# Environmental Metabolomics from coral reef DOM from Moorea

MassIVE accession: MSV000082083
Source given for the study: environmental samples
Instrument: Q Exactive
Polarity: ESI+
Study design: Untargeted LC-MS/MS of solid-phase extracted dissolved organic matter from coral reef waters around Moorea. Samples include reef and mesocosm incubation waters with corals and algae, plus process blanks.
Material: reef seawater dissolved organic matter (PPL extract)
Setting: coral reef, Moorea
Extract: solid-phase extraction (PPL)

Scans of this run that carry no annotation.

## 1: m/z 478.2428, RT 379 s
86.0968 71
99.0442 41
101.0597 31
105.0698 40
107.0260 30
117.0548 100
120.0809 35
121.0650 34
125.0601 33
135.0807 38
139.0751 31
147.0807 33
163.0757 34
173.0960 30
175.0755 31
333.1360 33
429.1556 35
440.2784 35
443.1652 43
446.1861 37
447.3463 38
461.1742 48

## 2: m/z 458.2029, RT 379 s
243.1016 44
257.1184 47
285.1120 56
299.1280 39
303.1226 62
313.1071 49
317.1386 59
331.1176 67
335.1495 38
345.1336 76
349.1286 49
359.1120 39
363.1441 99
373.1261 58
377.1609 49
381.1563 45
391.1370 100
395.1718 38
405.1490 54
409.1487 89
423.1628 95
441.1759 45

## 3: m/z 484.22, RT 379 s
98.0966 48
269.1172 38
283.1327 54
311.1277 56
325.1441 42
329.1389 58
339.1230 41
343.1540 57
353.1385 38
357.1333 60
371.1494 88
375.1410 43
389.1619 89
399.1404 52
403.1817 43
417.1550 83
421.1933 41
431.1660 75
435.1694 67
447.3452 39
449.1806 100
467.1989 47

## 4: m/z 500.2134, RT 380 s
86.0965 65
115.0757 92
137.0599 100
285.1121 62
299.1284 77
313.1065 59
313.1437 52
317.1386 63
327.1226 85
345.1339 52
355.1179 54
359.1507 67
373.1262 76
387.1431 81
405.1548 88
415.1320 59
419.1741 63
433.1462 87
447.1547 63
447.3458 57
451.1595 98
465.1735 96

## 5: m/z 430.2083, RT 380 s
257.1176 35
275.0919 30
275.1281 45
285.1120 33
289.1072 31
289.1434 34
299.1276 29
303.1226 54
317.1387 67
321.1333 48
335.1122 36
335.1492 100
345.1338 38
349.1286 33
349.1649 32
353.1608 35
363.1446 72
367.1789 31
377.1592 50
381.1173 33
381.1552 78
395.1734 62

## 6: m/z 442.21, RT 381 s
227.1074 42
241.1230 42
255.1026 41
269.1177 53
283.1335 42
287.1281 52
297.1122 43
301.1433 56
315.1226 49
329.1389 71
333.1337 44
347.1127 39
347.1497 87
357.1335 42
361.1657 56
365.1606 49
375.1447 100
379.1795 41
389.1570 52
393.1573 76
407.1719 89
425.1867 52

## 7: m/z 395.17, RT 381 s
109.0650 37
157.1013 37
159.0810 37
173.0964 39
187.1119 37
211.1126 38
215.1071 57
229.1225 57
243.1013 42
257.1178 53
271.1334 62
285.1123 57
299.1280 62
303.1252 47
317.1393 70
331.1591 39
335.1516 38
345.1345 53
359.1877 44
363.1500 58
377.1611 57
395.1700 100

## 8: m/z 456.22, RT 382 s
301.1436 61
311.1277 60
315.1227 74
325.1434 63
329.1389 75
333.1335 60
343.1174 65
343.1550 93
361.1281 95
361.1659 83
371.1511 56
375.1435 56
375.1842 75
389.1156 80
389.1667 83
393.1506 55
403.1798 79
407.1251 89
407.1721 63
421.1475 98
421.1875 100
439.1500 64

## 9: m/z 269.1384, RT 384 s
105.0700 8
107.0858 11
117.0700 13
119.0856 11
121.1014 10
131.0857 24
133.1012 9
135.0806 15
149.0964 25
159.0807 25
161.0963 10
163.0757 19
163.1122 8
177.0913 94
191.1069 75
195.1018 9
205.0863 75
209.1174 54
219.1020 16
237.1126 100
251.1271 8
269.1371 19

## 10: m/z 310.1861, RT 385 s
115.0755 80
117.0547 100
120.0809 2
161.0811 26
261.1337 3

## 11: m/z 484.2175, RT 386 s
239.1074 40
269.1173 43
283.1327 41
297.1115 40
311.1281 72
325.1435 50
329.1391 53
339.1230 42
343.1546 46
353.1384 47
357.1338 51
371.1489 85
375.1440 39
389.1621 83
399.1417 55
403.1831 51
417.1570 82
431.1665 75
435.1679 79
447.3491 39
449.1837 100
467.1976 41

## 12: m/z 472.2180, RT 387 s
117.0548 87
155.0109 59
243.1014 52
285.1122 54
299.1279 60
303.1230 61
313.1433 52
317.1389 64
327.1231 65
331.1174 52
331.1550 56
345.1341 78
359.1494 91
363.1451 61
377.1178 51
377.1634 82
387.1420 72
391.1810 55
405.1568 100
419.1677 52
423.1712 94
437.1869 85
